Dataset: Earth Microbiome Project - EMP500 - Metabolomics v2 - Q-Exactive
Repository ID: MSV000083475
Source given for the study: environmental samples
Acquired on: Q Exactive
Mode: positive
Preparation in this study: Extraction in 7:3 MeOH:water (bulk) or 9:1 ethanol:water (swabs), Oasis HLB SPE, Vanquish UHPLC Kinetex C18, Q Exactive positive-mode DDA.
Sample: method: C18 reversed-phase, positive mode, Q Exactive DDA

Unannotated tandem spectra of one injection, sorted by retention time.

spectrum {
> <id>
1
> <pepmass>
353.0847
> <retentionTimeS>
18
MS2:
80.9480 0.459; 82.9449 0.091; 94.9418 0.055; 96.9573 0.328; 165.9785 0.067
183.9891 0.146; 186.0050 0.142; 195.9919 0.063; 200.8313 0.060; 265.0460 0.146
271.2148 0.055; 309.0380 0.229; 327.0481 0.064; 353.0843 1.000
}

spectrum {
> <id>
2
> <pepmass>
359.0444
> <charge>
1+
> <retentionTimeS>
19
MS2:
62.9822 0.081; 132.0029 0.072; 134.0191 0.037; 138.0524 0.035; 146.0188 0.041
199.9905 0.169; 204.0244 0.129; 255.0331 0.078; 257.0490 0.064; 269.0486 0.476
287.0592 0.158; 301.0385 0.129; 315.0543 0.043; 359.0439 1.000
}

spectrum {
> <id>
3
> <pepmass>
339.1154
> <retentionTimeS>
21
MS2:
71.9861 0.028; 254.1495 0.032; 267.0625 0.057; 281.0320 0.064; 281.0601 0.046
283.7559 0.037; 285.0732 0.054; 339.1150 1.000
}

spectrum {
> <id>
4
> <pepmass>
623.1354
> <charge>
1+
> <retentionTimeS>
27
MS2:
108.0800 0.065; 134.8513 0.072; 137.9634 0.082; 199.0579 0.080; 225.0541 0.114
243.0657 0.321; 287.0546 0.453; 305.0652 0.114; 331.0449 1.000; 349.0570 0.120
}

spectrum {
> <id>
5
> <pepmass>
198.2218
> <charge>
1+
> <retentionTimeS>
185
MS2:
91.0542 0.142; 174.9848 0.112; 198.2218 1.000
}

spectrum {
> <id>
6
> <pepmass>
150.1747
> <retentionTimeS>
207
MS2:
58.0656 0.026; 60.0813 0.149; 95.0493 0.010; 96.0524 0.024; 105.0336 0.274
106.0369 1.000; 150.1748 0.787
}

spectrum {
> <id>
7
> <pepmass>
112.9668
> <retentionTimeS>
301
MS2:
53.0392 0.013; 58.0656 0.069; 70.0655 0.026; 70.9421 0.014; 71.9406 1.000
72.9375 0.057; 89.0021 0.039; 89.9508 0.196; 90.0008 0.121; 90.9481 0.031
96.0808 0.037; 99.0061 0.082; 107.9615 0.040; 112.9668 0.060
}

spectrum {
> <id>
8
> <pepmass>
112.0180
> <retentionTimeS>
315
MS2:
59.9306 0.024; 69.0343 0.018; 70.9422 0.985; 88.0046 0.060; 88.9524 0.736
89.0020 1.000; 97.0096 0.031; 98.0073 0.513; 106.9630 0.218; 107.0011 0.019
107.0126 0.032
}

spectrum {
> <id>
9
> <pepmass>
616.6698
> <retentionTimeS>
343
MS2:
60.0812 0.026; 284.3313 0.441; 285.3347 1.000; 286.3380 0.765; 287.3414 0.214
}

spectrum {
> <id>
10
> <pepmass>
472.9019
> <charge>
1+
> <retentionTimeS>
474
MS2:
64.9778 1.000; 81.9320 0.043; 90.9768 0.063; 200.9523 0.954; 233.7885 0.056
}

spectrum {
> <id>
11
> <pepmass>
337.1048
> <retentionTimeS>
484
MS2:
64.9778 1.000; 90.9769 0.037; 200.1234 0.047; 200.9524 0.111; 337.1031 0.284
}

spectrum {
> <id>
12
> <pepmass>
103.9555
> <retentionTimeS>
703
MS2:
50.4226 0.019; 60.0813 0.043; 62.9295 1.000; 67.2024 0.022; 74.7220 0.017
75.7645 0.018; 78.2696 0.023; 79.2131 0.023
}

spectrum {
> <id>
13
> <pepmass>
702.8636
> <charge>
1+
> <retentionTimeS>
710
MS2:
90.9767 0.476; 122.0561 0.013; 158.9642 0.520; 226.9516 1.000; 294.9404 0.027
342.0505 0.015; 362.9262 0.147; 410.0150 0.013; 430.9165 0.029; 585.4777 0.017
}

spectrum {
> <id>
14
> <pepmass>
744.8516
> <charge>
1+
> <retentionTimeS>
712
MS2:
59.0788 0.032; 63.8900 0.033; 64.9778 0.604; 79.0115 0.034; 90.9766 0.063
200.9522 1.000; 255.2045 0.040; 294.1637 0.043; 336.9254 0.251; 340.3539 0.045
404.9157 0.070; 482.8431 0.052; 551.4214 0.044; 642.4136 0.048
}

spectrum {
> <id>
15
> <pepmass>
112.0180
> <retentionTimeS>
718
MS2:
59.9307 0.016; 70.9421 1.000; 79.9968 0.033; 88.0043 0.047; 88.9525 0.665
89.0020 0.845; 97.0096 0.024; 98.0073 0.394; 106.9630 0.153; 107.0125 0.022
}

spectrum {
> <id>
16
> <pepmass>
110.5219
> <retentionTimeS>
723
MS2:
69.9337 0.010; 72.9373 0.036; 77.9989 0.179; 87.0041 1.000; 88.0042 0.189
90.9477 0.042; 96.0093 0.069; 97.0095 0.076; 108.9582 0.024
}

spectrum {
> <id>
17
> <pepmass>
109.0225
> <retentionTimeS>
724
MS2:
51.9406 0.023; 67.9352 1.000; 68.9430 0.033; 72.9374 0.032; 77.0013 0.050
85.9455 0.057; 86.0065 0.352; 90.9477 0.026; 95.0118 0.029; 103.9559 0.033
}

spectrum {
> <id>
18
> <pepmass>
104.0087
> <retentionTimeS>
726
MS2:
58.0656 0.023; 60.9580 0.020; 60.9869 0.053; 62.9295 0.312; 78.9972 0.141
81.0145 0.010; 97.0076 1.000; 99.0032 0.099
}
